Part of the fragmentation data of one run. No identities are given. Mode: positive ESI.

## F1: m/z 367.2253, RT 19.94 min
255.068 18
283.109 2
297.126 3
311.126 100
325.173 4
331.228 1
339.200 18
348.260 1
349.215 16
350.275 2

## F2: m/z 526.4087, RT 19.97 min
211.032 7
267.115 4
326.165 7
344.158 100
385.235 15
469.103 3
470.116 13
471.182 7
508.318 19
509.372 20

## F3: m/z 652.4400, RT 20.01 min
184.033 100
185.030 35
186.030 12
341.320 3
467.420 5
509.220 3
597.357 10
633.891 5
634.632 14
635.472 13

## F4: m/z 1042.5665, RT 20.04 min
289.096 19
493.227 51
573.277 13
737.373 4
777.377 100
778.164 4
857.459 34
909.567 6
927.474 6
1025.635 9

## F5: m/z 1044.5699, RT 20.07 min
289.208 14
290.196 12
493.297 26
494.301 35
495.331 18
777.590 14
778.439 67
779.440 100
859.536 34
1027.610 26

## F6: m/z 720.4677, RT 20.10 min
183.979 100
535.396 21
579.553 17
599.307 12
637.480 40
655.512 29
684.395 14
685.389 17
702.488 47
703.418 16

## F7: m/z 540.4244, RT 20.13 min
149.053 6
151.088 4
167.119 4
195.075 50
281.133 100
358.201 41
492.415 6
496.424 4
522.406 6
523.422 14

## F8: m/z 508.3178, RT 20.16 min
367.274 100
421.209 4
436.322 7
447.291 4
451.176 12
452.205 48
464.279 4
489.352 6
490.327 18
491.329 23

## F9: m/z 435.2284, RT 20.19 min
193.132 2
305.057 4
323.104 18
343.140 1
361.154 24
379.142 100
389.214 1
399.177 2
417.231 14

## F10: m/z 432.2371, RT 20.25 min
270.257 10
288.994 55
320.911 12
349.198 31
350.250 13
361.198 11
376.187 11
403.325 11
414.260 44
415.198 100

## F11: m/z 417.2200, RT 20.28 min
119.027 16
120.044 12
129.029 20
297.093 11
315.211 16
329.194 10
347.141 8
361.146 100
389.214 67
399.244 42

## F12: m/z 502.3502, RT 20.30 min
304.247 5
305.238 8
361.232 30
431.320 11
432.303 4
446.283 3
459.219 3
467.257 2
484.263 12
485.332 100

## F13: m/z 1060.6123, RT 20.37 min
265.253 10
535.393 23
549.441 18
777.527 6
793.530 4
819.448 82
833.460 100
1001.382 5
1041.283 5
1043.521 11

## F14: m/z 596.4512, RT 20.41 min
140.964 3
237.046 6
281.093 20
293.106 4
337.160 100
338.114 4
414.232 32
510.437 2
578.336 11
579.396 3

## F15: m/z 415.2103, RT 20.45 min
91.055 3
119.069 100
127.027 6
133.053 5
247.085 3
259.082 2
277.125 7
279.114 3
295.117 25
397.340 11

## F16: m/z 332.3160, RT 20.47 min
122.047 100
236.194 5
240.245 31
261.238 7
270.237 8
271.211 7
284.273 87
313.210 12
314.260 77
315.239 6

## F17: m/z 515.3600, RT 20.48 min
315.179 4
385.211 2
386.216 4
441.324 37
442.272 100
442.959 5
444.385 4
459.276 7
497.427 8
498.309 10

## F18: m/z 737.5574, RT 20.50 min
263.241 41
471.248 24
552.618 20
591.303 23
639.742 24
681.504 28
701.529 27
702.575 27
719.416 100
720.433 94

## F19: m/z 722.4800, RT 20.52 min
177.042 100
221.059 4
291.182 7
309.095 3
335.273 5
364.257 5
662.446 23
686.859 3
704.526 9
705.481 76

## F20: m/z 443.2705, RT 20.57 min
288.242 11
369.189 4
373.220 4
386.208 4
387.198 100
388.213 12
407.243 3
424.355 4
425.280 28
426.329 5

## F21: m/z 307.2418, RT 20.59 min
145.069 20
195.094 16
201.136 65
202.064 1
233.161 2
237.221 2
249.222 4
251.067 100
289.211 8
290.228 3

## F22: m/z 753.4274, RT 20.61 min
339.928 18
361.330 35
379.384 100
392.347 12
393.247 16
612.599 3
655.591 7
723.544 4
735.555 27
736.465 36

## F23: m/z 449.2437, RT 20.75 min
243.078 6
283.146 4
285.125 10
300.148 9
301.156 5
337.119 27
393.182 100
403.177 4
413.301 9
449.243 58

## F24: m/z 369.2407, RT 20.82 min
247.120 13
257.074 11
273.122 43
280.996 24
291.141 32
313.134 79
327.118 14
341.222 14
351.183 100
352.229 10

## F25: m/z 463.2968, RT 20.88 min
333.138 3
351.169 4
389.218 64
407.228 100
417.298 1
427.280 1
445.271 55
446.198 2

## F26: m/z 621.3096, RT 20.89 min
415.168 2
565.288 100
566.281 24
603.434 3
604.461 1

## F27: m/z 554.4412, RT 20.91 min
267.138 3
295.144 94
356.221 5
372.217 100
413.266 18
506.438 5
510.449 3
536.355 29
537.310 16
554.449 82

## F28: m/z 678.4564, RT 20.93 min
176.992 100
184.010 17
221.038 2
291.182 5
309.129 2
335.200 3
618.444 7
660.453 4
661.457 43
678.456 3

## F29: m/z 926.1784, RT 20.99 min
339.956 9
524.185 2
534.123 1
552.130 100
552.978 1
570.093 12
665.527 2
666.502 2
909.095 12

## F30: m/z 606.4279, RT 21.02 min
173.107 15
184.094 20
247.277 14
265.220 62
266.248 15
267.218 33
298.846 14
588.387 40
589.366 26
598.007 100

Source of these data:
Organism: Homo sapiens
Acquired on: LTQ Orbitrap Velos
Preparation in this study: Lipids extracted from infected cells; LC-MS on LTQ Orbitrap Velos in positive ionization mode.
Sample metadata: dose: MOI 5; time: 36 h post-infection; treatment: icSARS-CoV delta ORF6 mutant infection; method: lipidomics, positive ionization, LTQ Orbitrap Velos; strain: 2B4; material: cells
Project: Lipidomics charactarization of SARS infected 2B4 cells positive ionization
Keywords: proteomics
Accession: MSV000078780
